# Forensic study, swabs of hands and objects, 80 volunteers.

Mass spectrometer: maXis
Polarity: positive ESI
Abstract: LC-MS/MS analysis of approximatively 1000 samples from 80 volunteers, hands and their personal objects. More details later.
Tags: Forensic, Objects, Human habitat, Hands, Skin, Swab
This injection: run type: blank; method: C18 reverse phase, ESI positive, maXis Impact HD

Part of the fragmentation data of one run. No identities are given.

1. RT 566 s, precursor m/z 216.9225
strong (>30%): 80.9534 90.9772 146.0807 173.0976
medium (5-30%): 96.0114

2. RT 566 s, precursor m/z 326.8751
strong (>30%): 90.9784 158.9669 263.9008
medium (5-30%): 116.9737 158.9893 190.0214 190.8966 191.8976 202.8583 211.1810 216.0007 216.9152 216.9513 220.9398 230.8737 233.9041 249.9428 252.9088 257.9891 261.8964 262.9006 266.8281 270.0133 279.9084 280.9870 285.0569 325.2054 325.2669

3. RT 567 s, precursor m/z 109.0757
strong (>30%): 89.5106 99.5118 101.7593 109.0772
medium (5-30%): 79.2122 99.2760

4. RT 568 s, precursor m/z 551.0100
strong (>30%): 90.9735 101.0626 161.0110 184.8899 192.8959 215.1515 217.0451 243.9545 248.9162 249.9209 280.9071 299.9194 308.8148 316.9973 320.8574 339.9288 346.7837 346.8134 380.9278 381.2538 383.9795 410.9608 413.9524 481.5162 527.9916 528.9687 537.9963 549.3008

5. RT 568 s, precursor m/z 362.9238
strong (>30%): 90.9770 158.9655 190.1449 226.9518
medium (5-30%): 138.9080 151.1015 158.9854 165.0748 167.9246 181.9460 185.0833 226.9879 227.9571 249.8833 256.1471 294.9436 295.0441 297.1409 318.8618 319.2630 320.9631 335.8947 347.2764 347.3098 358.1815 361.1258 361.2316 361.3600

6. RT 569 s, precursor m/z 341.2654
strong (>30%): 118.9688 129.0523 163.0836 206.9331 341.2648
medium (5-30%): 107.9570 190.8967 216.9235 254.9491 270.9846 295.1773 300.9291 301.1291 318.0282 323.1821 339.0975 339.2521

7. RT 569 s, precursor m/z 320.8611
strong (>30%): 184.8903 186.8752 252.8781 269.8960 292.1591 319.1813
medium (5-30%): 107.0686 107.1221 155.0018 185.0670 275.1696 279.9086 319.2062

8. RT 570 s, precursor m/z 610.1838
strong (>30%): 239.0960 285.0093 355.0710 610.1843
medium (5-30%): 149.0431 221.0831 222.0843 225.0403 240.0941 241.0955 266.9984 268.9826 281.0516 286.9956 299.0605 300.0652 345.9700 356.0701 357.0647 359.0254 373.0761 374.0785 400.9848 416.0345 418.9941 419.9997 420.9799 577.1342

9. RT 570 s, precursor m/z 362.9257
strong (>30%): 90.9774 158.9644 226.9536 226.9821 361.1933
medium (5-30%): 118.9298 151.0942 159.9717 172.1159 227.0180 227.9586 236.1321 240.9646 245.2605 294.9384 306.8933 310.9076 347.3025 359.6580 361.1562 361.2244 361.3111

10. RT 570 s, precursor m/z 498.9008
strong (>30%): 184.8919 226.9507 362.9312
medium (5-30%): 90.9805 116.0790 158.9600 168.9747 177.1014 180.9928 192.9181 206.9075 233.1692 245.0769 262.9139 294.9430 300.8465 318.8655 324.8892 334.8356 343.2210 364.9287 388.8723 430.9076 455.0761 479.4643 494.5194 496.3823 497.1842

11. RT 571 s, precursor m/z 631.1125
strong (>30%): 631.1072
medium (5-30%): 90.0644 117.0878 158.9569 158.9870 184.8859 189.0200 200.1242 200.9533 216.0185 216.9217 226.9483 247.9701 248.9729 266.1924 270.9683 280.1781 291.8636 293.1827 307.8376 325.8608 337.1077 339.9363 362.9742 394.8970 414.9158 423.9005 564.9631

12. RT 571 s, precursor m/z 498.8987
strong (>30%): 90.9801 184.8886 226.9526 295.1090 329.0227 362.9325 406.7567 431.1345 496.3910
medium (5-30%): 158.9640 160.0792 161.0162 216.9252 227.9534 228.8817 252.9028 284.8055 294.9417 313.0423 317.2275 386.8443 394.9720 456.8260 475.4029 476.4047 479.4728 496.4663 496.8295

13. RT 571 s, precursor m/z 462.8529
strong (>30%): 90.9761 132.9910 158.9633 226.9491 228.9539 232.9112 299.0493 324.8962 400.2320
medium (5-30%): 109.9906 130.9335 199.0963 200.9462 235.0428 249.9242 268.8455 294.9383 313.1795 327.7295 337.1712 337.8468 350.0641 372.2446 375.6659 392.7588 437.1402 448.9015 461.2841

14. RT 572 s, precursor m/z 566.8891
strong (>30%): 90.9741 175.0412 184.9022 226.9510 300.9671 331.0993 352.7905 362.9282 400.8327 430.9098 499.3939 560.9117 564.6041 564.7883 565.2703
medium (5-30%): 158.9630 165.9316 169.1918 200.9491 227.9534 263.9430 285.8162 322.8571 335.8984 475.7281 557.4050 564.3113 565.3743

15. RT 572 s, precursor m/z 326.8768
strong (>30%): 158.9627 162.9032 191.0650 243.8859 261.8971 283.1336 313.6965 325.2292
medium (5-30%): 90.9762 115.9632 142.9716 161.1219 174.0981 191.9031 207.9379 234.1352 245.8832 251.9140 252.9057 256.9524 262.8979 263.8717 267.0750 279.1174 279.8917 304.8833 325.1574 325.2779

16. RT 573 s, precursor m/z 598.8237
strong (>30%): 90.9778 158.9615 160.9655 200.9601 221.1349 226.2575 226.9506 227.9513 242.8379 252.8772 253.1365 295.0984 295.9460 302.8700 325.2113 326.8840 335.1844 339.1228 346.7799 350.7983 362.9378 410.7753 430.1357 430.9160 472.9264 484.8806 552.9173
medium (5-30%): 530.7631

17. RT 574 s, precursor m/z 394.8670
strong (>30%): 87.9787 90.9783 188.9597 190.0160 226.9484
medium (5-30%): 85.0665 124.0920 133.9854 158.9649 167.0395 176.9874 244.8962 258.0083 270.9811 328.8061 352.3401 352.8066 372.1983 379.3077 393.2866

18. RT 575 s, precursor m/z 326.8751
strong (>30%): 90.9775 98.0380 98.9633 142.0699 158.9627 159.9685 161.0211 203.0680 204.8565 215.8986 243.8800 263.8802 325.2638
medium (5-30%): 111.1193 191.9253 199.1243 232.8565 233.9053 235.8861 256.8092 257.9977 259.1335 264.8900 271.7016 281.8909 286.8151 310.6761 325.2330

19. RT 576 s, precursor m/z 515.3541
strong (>30%): 181.9487 209.0115 226.9464 242.9217 388.8446 515.3542
medium (5-30%): 158.9593 170.8194 171.0559 184.8885 185.8900 190.9049 231.0611 245.1016 250.8803 253.8836 254.8728 263.0587 310.8423 334.9844 445.1648 445.8319 446.2476 473.0988 474.1007 489.8029 509.3716 513.3904

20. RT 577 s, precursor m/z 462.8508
strong (>30%): 90.9773 158.9577 226.9473
medium (5-30%): 157.0877 160.8220 176.9770 184.8913 200.9800 215.0787 227.9503 227.9984 247.0881 256.9629 294.9348 316.1910 326.8709 331.1824 336.9266 346.7839 393.0543 405.2625 407.1295 425.2194 460.3410 461.2582

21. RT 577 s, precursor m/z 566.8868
strong (>30%): 90.9741 158.9663 226.9521 362.9279 430.9138
medium (5-30%): 107.9632 129.9663 184.8940 185.8842 216.9105 227.9623 285.7994 294.8871 294.9519 294.9929 327.3265 331.2403 353.3634 359.8803 364.9627 379.2073 431.9231 498.7632 499.1851 501.1635 523.4249 547.3135 563.8627

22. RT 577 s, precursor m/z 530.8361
strong (>30%): 90.9768 130.9790 132.9864 158.9650 159.9610 226.9479 228.9661 381.7898 396.9023
medium (5-30%): 198.9028 200.9772 216.9603 273.9509 278.9383 284.8156 324.8926 324.9571 336.9303 352.8003 362.9073 377.2318 391.3654 393.9771 440.7219 463.8108 466.7136 484.7805 528.4534

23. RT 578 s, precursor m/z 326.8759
strong (>30%): 158.9639 190.9050 259.0889
medium (5-30%): 80.9485 90.9762 104.0116 118.9710 124.9640 137.0540 156.9682 161.0137 164.9242 190.0244 202.1287 211.1668 214.0218 215.8871 216.9281 227.0988 229.1676 233.9013 256.9591 259.1241 261.9098 263.8849 279.9041 325.2366 325.2762

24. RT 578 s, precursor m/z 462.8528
strong (>30%): 90.9769 148.0069 158.9656 170.9599 177.0484 184.8968 226.9517 243.9299 247.9858 263.2137 303.0710 350.7824 397.1678
medium (5-30%): 120.0032 175.9524 181.0810 222.0880 249.8676 256.9623 259.1273 284.8190 294.9486 326.9023 327.0353 327.1755 420.3065 460.4221 461.3397

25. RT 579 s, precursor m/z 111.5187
strong (>30%): 88.9979 97.0075 102.0845 106.0140 108.8470 109.0213

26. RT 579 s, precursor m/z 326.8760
strong (>30%): 90.9763 158.9647 325.2007
medium (5-30%): 81.0432 92.9835 104.0075 159.1123 190.0161 190.1613 190.8555 190.9022 191.0670 202.8499 212.8832 213.1588 216.9205 235.8937 235.9181 236.9635 243.0085 261.8961 279.9019 280.9805 281.9042 284.8088 285.8632 300.1881 325.2745

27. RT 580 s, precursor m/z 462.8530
strong (>30%): 82.9458 85.0482 90.9760 91.9779 107.9673 113.1400 123.9416 158.9593 166.0954 181.9567 182.8991 191.0643 226.9510 227.9533 250.8646 265.1877 268.8356 300.8290 376.8920 381.2150 393.2197 394.1111 461.2957
medium (5-30%): 227.9743 252.8774 327.0459 395.3117 399.1786

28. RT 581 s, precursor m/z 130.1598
strong (>30%): 130.1586
medium (5-30%): 99.1078 111.0218 120.0336

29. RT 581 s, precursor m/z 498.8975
strong (>30%): 158.9614 226.9496 227.0090 497.3548
medium (5-30%): 77.0179 90.9736 165.9316 191.0616 197.0512 226.8832 228.9449 246.2234 251.9206 252.8775 263.1298 294.9361 304.1517 315.2374 328.2119 362.9240 363.9306 371.1447 395.2131 433.0767 456.8333 457.1138 496.8059 497.2739

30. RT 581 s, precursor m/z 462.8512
strong (>30%): 226.9511 268.9629 326.8795 354.8186
medium (5-30%): 90.9781 126.9742 158.9653 191.9061 209.2445 226.9970 227.9629 252.8649 256.9718 260.9288 282.8130 294.9315 295.9497 296.1002 313.0177 327.8735 346.7951 350.8047 350.8606 418.8447 418.9586 420.8039 421.3546 461.3311

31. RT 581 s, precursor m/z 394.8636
strong (>30%): 158.9588 167.0319 172.1211 215.0030 226.9540 284.7989 378.3485
medium (5-30%): 90.9792 184.8914 186.0419 190.0217 190.9105 204.0892 227.9504 228.8727 240.9924 257.9926 268.9694 270.9585 327.2190 373.1926 377.3361 380.3231

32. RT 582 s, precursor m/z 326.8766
strong (>30%): 90.9762 158.9630 261.8966 325.1866
medium (5-30%): 123.9372 147.0194 161.1398 164.9395 190.0252 190.8962 191.0671 192.9595 193.1611 204.8567 235.8908 238.8770 242.1386 263.8849 268.8585 283.2745 285.2721 299.8129 309.1679 309.2170 325.1600 325.2348 325.2654 325.3264

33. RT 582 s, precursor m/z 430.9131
strong (>30%): 90.9750 158.9615 226.9497 429.3088
medium (5-30%): 124.1497 150.9281 156.0406 185.8901 190.0162 193.0285 213.0022 227.9612 244.8435 294.9355 297.9571 331.3236 362.9259 363.1839 373.1849 375.9550 385.3054 426.0069 428.3199 428.3817 429.1555 429.2338 429.2626 429.3372

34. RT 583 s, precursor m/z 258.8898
strong (>30%): 78.9983 87.9751 90.9760 190.8721 206.0591 213.0138 244.1037 257.0228 257.1663 257.3090
medium (5-30%): 208.9110

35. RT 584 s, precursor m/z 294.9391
strong (>30%): 90.9767 158.9617 226.9510
medium (5-30%): 96.9214 108.9798 158.8618 161.0289 161.1399 166.8676 176.9745 182.8940 184.9023 211.9331 223.0846 226.9941 227.0181 227.7975 227.9575 251.2113 293.1387

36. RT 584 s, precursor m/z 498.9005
strong (>30%): 158.9629 226.9532
medium (5-30%): 90.9816 147.0146 178.0418 184.8806 224.0566 225.9680 226.9911 227.9538 229.0503 234.8936 248.1174 256.9656 270.9717 283.1843 284.8292 294.9464 296.0046 298.8570 332.8961 355.2233 362.9262 388.7862 388.8578 431.9317 451.3564 497.3573

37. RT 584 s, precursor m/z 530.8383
strong (>30%): 226.9485
medium (5-30%): 90.9788 158.9603 158.9871 161.0264 173.0116 184.8996 189.1377 190.9134 192.9099 213.0546 221.0998 226.1802 227.9512 252.8618 258.0023 295.9841 296.8534 299.9508 315.9579 336.9378 352.7922 362.2376 395.8221 399.1870 464.7320 483.0797 529.2995

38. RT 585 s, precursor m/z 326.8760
strong (>30%): 90.9773 158.9644
medium (5-30%): 90.9952 91.9782 116.9698 147.0198 175.9634 176.9722 176.9907 180.7981 190.0240 190.9099 200.0826 202.0614 215.0035 215.8789 235.8975 258.9008 261.0515 261.8950 270.2921 280.9980 281.8985 309.2177 325.2197 325.2749 325.3177 325.3703

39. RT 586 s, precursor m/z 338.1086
strong (>30%): 151.0995 152.0956 158.9624 190.9110 205.0792 226.9437 252.8750 270.8578 279.0985 280.1889 321.1778 321.2811 336.1916 338.1039

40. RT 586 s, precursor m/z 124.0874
strong (>30%): 124.0879
weak (<5%): 80.9003

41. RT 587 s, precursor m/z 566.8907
strong (>30%): 90.9780 226.9485 362.9265
medium (5-30%): 113.1339 158.9688 197.0877 215.9165 233.0025 233.9077 238.9110 241.1624 268.8425 294.9355 296.9015 297.9094 340.8940 352.7979 361.7348 363.9234 430.8977 430.9229 430.9782 439.9549 441.3069 447.2736 551.4565 564.4395 565.2379

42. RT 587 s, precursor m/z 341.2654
strong (>30%): 341.2633
medium (5-30%): 107.9675 121.0639 165.1364 204.8740 216.9230 218.1187 240.8939 255.0510 257.1666 271.1584 275.1535 298.8537 302.1584 339.2993 339.3360
weak (<5%): 212.1475 298.9981

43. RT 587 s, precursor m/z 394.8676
strong (>30%): 76.9744 132.9866 158.9651 173.8940 186.9244 190.0273 226.9574 230.8712 294.1949 327.0573
medium (5-30%): 89.0581 120.9852 159.0448 172.1212 182.8726 182.8914 200.8479 200.9437 208.9141 212.9996 224.8907 259.0156 329.1493 349.2245 357.1444 359.2400 365.0544 393.2032

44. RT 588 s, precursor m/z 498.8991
strong (>30%): 158.9613 226.9499
medium (5-30%): 90.9741 115.0745 140.0725 172.1210 184.8884 226.8741 226.9939 227.9593 228.9659 240.9738 260.0561 264.8513 289.1057 294.9426 295.0885 295.9428 296.2883 300.9877 334.9227 362.9297 413.2128 456.7865 481.4466 496.8073 497.1796 497.3569

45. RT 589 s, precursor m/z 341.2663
strong (>30%): 90.9798 95.0459 120.9894 139.1658 290.0088 296.2917 296.8908 302.9671 327.2078 329.2751 339.2513 341.2636
medium (5-30%): 216.9193 276.9532 290.0325 323.1857

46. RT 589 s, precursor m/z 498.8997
strong (>30%): 90.9715 158.9650 226.9514 362.9195
medium (5-30%): 89.0579 133.0808 203.0538 226.9848 227.9580 228.9507 240.9613 278.7921 280.8571 308.8916 327.9056 346.7911 348.9007 357.7714 366.8029 428.9205 430.8930 442.8441 457.1177 459.7693 476.3901 496.4482 496.8425 497.3211

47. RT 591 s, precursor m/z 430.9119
strong (>30%): 90.9769 158.9665 226.9521 362.9250
medium (5-30%): 139.0413 167.0161 218.9231 225.1076 225.8867 226.2364 226.8857 226.9935 227.1942 227.9550 228.9534 229.0136 257.9984 261.1370 276.1295 294.9285 298.8561 387.1993 391.1444 415.2470 428.3067 429.2411 429.3156 429.3493

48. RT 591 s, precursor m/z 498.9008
strong (>30%): 90.9771 158.9655 226.9518
medium (5-30%): 104.9949 159.0117 159.9707 161.0839 162.9081 172.9850 174.8673 182.9015 202.9572 216.9310 227.0114 227.9492 252.8675 261.1370 291.7950 357.1394 360.1360 362.9221 363.6909 382.8035 396.1494 403.1835 431.1186 492.7957 496.3191

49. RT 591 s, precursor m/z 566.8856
strong (>30%): 90.9769 158.9645 159.9783 184.8921 226.9496 270.9709 362.9206 430.9060
medium (5-30%): 190.8936 216.9218 227.9473 228.9534 246.9471 254.0162 265.1355 274.0688 294.9445 294.9713 295.8909 296.8903 357.0793 363.9411 396.8698 429.0146 431.9139 432.9330 456.8195 565.3610

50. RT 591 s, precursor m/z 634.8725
strong (>30%): 158.9653 226.9481 228.9624 228.9985 242.8563 296.9108 306.8751 314.8873 354.8965 362.9179 362.9633 364.9202 404.7617 430.9019 461.9408 498.9006 523.7878 566.8819 598.6229 632.5515
medium (5-30%): 200.9458 307.1398 312.8412 465.1594 467.2453 587.8308 621.0563 632.4326

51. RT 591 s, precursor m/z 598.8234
strong (>30%): 158.9629 200.9501 226.9500 362.9174 430.9168
medium (5-30%): 133.0755 239.9899 247.0970 260.9090 261.0984 266.8473 284.8284 293.8530 294.9395 295.0742 303.1465 306.8820 346.8128 350.8050 378.8195 420.8682 425.7598 431.0716 462.8673 463.7927 569.0706 592.0314 597.2959
